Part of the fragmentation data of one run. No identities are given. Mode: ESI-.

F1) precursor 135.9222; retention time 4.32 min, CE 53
{56.062:54 61.988:999 65.015:64 74.046:60 91.993:75 100.927:148 122.984:59}

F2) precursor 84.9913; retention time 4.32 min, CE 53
{52.019:96 66.203:92 66.513:99 70.427:101 84.991:999}

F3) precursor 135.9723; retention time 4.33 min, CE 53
{61.989:999 91.992:112 100.927:90 135.973:269}

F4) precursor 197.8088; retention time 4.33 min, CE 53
{56.935:64 61.988:999 68.996:279 91.992:120 96.961:65 160.843:140 162.841:401 163.114:78 197.809:136}

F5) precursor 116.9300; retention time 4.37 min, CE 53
{90.011:21 99.927:999 116.930:570}

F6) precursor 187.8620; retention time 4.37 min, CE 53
{61.988:999 69.070:27 91.990:50 141.870:487 159.880:372}

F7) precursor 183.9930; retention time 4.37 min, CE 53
{68.996:999 69.963:28 69.999:543 91.990:63 112.987:97 113.991:263 137.907:79 170.911:27}

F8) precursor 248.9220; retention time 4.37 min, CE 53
{61.989:433 74.897:81 99.927:999 115.923:108 122.050:90 195.030:97}

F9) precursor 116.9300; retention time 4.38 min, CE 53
{51.537:52 60.443:56 69.618:55 87.373:51 100.927:999 112.470:60}

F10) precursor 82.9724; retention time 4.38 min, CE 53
{52.080:780 57.022:805 65.561:999 73.331:887}

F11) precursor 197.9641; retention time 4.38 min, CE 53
{61.988:999 68.996:507 91.992:185 97.124:115 160.844:128 162.841:448}

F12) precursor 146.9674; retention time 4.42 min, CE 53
{61.988:999}

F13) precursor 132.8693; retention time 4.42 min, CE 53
{57.019:34 68.996:843 73.912:35 75.890:39 77.033:42 99.927:47 112.987:98 115.922:70 120.905:38 132.869:999}

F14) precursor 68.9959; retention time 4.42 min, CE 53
{50.047:999 52.588:787}

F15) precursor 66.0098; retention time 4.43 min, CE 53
{66.010:999}

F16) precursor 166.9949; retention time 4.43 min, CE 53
{68.996:999 76.929:127 132.869:498 164.115:134}

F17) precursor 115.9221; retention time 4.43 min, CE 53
{56.645:249 66.457:227 91.989:245 99.927:999 100.777:268 103.378:250 115.922:411}

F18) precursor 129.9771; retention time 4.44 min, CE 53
{56.981:58 57.278:51 60.236:65 61.988:999 63.177:53 66.010:102 71.742:58 72.529:62 77.530:78 104.654:67 109.500:64 114.388:59}

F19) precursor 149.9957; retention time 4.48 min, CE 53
{88.002:154 106.006:555 122.001:218 149.996:999}

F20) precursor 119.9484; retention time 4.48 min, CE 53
{61.988:999}

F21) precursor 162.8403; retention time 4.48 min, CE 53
{61.988:999 91.990:31 95.950:21 100.927:28 116.923:29 118.994:62 154.952:25 162.840:302}

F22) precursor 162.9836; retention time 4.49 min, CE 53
{61.988:999 116.922:38 118.994:97 159.166:23}

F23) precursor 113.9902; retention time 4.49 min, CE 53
{68.081:137 68.996:985 69.999:999 91.991:397}

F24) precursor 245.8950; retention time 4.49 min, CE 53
{61.988:999}

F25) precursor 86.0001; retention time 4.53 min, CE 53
{52.795:34 59.163:32 60.211:32 86.000:999}

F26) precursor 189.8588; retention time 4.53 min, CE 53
{56.967:44 58.985:36 61.988:999 62.051:37 143.867:330 161.877:325 169.158:42}

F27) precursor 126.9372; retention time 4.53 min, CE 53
{57.002:61 82.947:999 91.991:103}

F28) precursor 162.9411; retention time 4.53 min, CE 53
{61.988:999 91.991:54 99.042:20 116.922:32 118.994:35}

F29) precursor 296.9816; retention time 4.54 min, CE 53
{55.051:26 68.996:999 79.958:43 91.989:47 112.987:162 119.052:100 183.013:94 187.156:33}

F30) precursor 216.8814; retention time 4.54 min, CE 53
{61.988:999 91.991:51 99.927:415 116.930:277 124.892:265 178.904:104 199.852:76}

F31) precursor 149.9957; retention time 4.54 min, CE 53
{53.607:940 60.805:909 82.085:999}

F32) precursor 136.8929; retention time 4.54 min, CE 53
{65.999:281 79.958:371 80.966:193 91.992:225 93.036:306 93.047:704 99.927:743 136.893:999}

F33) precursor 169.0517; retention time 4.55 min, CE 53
{63.959:233 67.885:242 83.014:384 91.993:401 108.895:291 122.897:309 132.869:317 134.867:999}

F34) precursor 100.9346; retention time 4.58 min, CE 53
{51.442:183 53.624:154 68.848:174 100.935:999}

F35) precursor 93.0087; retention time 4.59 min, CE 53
{64.007:250 65.015:757 65.999:301 68.025:108 93.010:999}

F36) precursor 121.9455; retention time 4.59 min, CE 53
{54.198:26 61.988:999 62.455:27 90.282:30}

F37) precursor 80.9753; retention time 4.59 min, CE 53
{70.109:999}

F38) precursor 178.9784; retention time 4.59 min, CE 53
{64.096:57 66.927:65 84.991:999 91.992:100 150.071:70}

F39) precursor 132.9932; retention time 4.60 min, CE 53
{51.981:46 57.964:59 68.996:999 91.990:96 101.082:58 112.987:78 115.923:98}

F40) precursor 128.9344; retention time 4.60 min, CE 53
{71.028:114 84.944:999 91.993:195 99.927:478}

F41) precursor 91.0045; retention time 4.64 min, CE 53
{74.410:999 85.234:926}

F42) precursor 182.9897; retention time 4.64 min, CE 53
{68.996:999 112.987:285}

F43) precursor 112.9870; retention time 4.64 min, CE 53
{68.996:999 112.987:40}

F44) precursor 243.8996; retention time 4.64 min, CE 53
{61.988:999 89.926:47 91.991:21 99.927:24 197.908:26 243.900:43}

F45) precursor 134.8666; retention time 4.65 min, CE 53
{52.938:27 91.991:42 99.927:429 116.974:37 134.867:999}

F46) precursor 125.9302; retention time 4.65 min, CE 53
{65.999:318 87.056:173 91.990:346 125.930:999}

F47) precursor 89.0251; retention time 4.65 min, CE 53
{53.727:169 66.296:190 73.463:243 81.531:209 89.025:999}

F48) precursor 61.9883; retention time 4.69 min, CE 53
{61.988:999}

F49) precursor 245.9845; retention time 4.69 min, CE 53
{61.988:999}

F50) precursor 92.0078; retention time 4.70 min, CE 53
{53.095:679 53.988:716 55.412:721 69.869:709 71.223:769 85.528:885 86.622:999}

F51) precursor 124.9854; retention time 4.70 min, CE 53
{61.275:32 61.988:999 63.039:30 65.222:32 66.215:39 74.400:31 110.752:40}

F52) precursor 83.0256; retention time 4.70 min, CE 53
{50.329:58 83.026:999}

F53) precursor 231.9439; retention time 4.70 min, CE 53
{61.023:31 61.988:999 85.915:30 99.927:233 115.922:43 146.966:35 167.060:36}

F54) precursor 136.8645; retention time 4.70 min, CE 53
{65.999:202 91.959:85 99.927:408 136.864:999}

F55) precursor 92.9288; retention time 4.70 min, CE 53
{64.007:363 65.015:999 65.999:297 92.929:366}

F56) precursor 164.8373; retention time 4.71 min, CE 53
{61.989:796 65.999:193 88.991:180 96.980:197 144.110:171 164.837:999}

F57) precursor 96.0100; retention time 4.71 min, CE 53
{50.003:386 68.014:999 91.990:97 96.010:330}

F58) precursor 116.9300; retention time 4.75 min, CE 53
{99.927:999 116.930:557}

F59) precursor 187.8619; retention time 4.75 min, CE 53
{61.988:999 91.991:52 141.869:576 159.880:323 173.097:31 187.862:68}

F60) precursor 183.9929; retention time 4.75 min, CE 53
{68.996:999 69.999:503 112.988:91 113.991:189 135.013:25 137.907:32 149.107:28}

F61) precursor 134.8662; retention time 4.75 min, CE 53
{58.019:30 91.992:70 99.927:469 131.070:33 134.867:999}

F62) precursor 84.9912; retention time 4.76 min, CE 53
{51.896:70 79.999:81 82.923:81 84.991:999}

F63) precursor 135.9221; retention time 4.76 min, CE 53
{61.988:999 91.990:69 100.927:152}

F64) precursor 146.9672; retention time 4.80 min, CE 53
{61.988:999}

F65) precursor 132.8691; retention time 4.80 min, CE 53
{64.985:41 68.996:883 71.015:35 99.927:43 112.987:172 115.922:69 132.870:999}

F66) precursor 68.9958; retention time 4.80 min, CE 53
{69.009:999}

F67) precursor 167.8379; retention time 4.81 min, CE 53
{52.508:53 66.010:48 66.596:68 75.329:50 90.333:59 91.989:86 132.869:999 140.690:58}

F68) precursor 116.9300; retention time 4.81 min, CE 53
{66.010:67 69.044:51 91.991:105 99.879:50 100.927:999}

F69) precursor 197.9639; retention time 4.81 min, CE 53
{61.988:999 68.993:89 68.996:480 96.961:72 103.978:109 160.844:166 162.841:370}

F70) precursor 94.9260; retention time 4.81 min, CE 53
{52.978:417 60.076:460 79.958:522 91.990:945 94.926:999}

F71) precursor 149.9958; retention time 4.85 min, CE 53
{82.930:122 104.960:151 106.006:618 149.996:999}

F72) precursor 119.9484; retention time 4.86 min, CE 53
{61.988:999 91.991:23}

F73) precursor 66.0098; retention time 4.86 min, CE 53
{50.931:7 66.010:999}

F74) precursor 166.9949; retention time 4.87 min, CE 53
{68.996:999 94.889:132 114.989:140 132.870:474}

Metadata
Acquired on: Thermo Q Exactive Orbitrap
Run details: run type: blank
Dataset: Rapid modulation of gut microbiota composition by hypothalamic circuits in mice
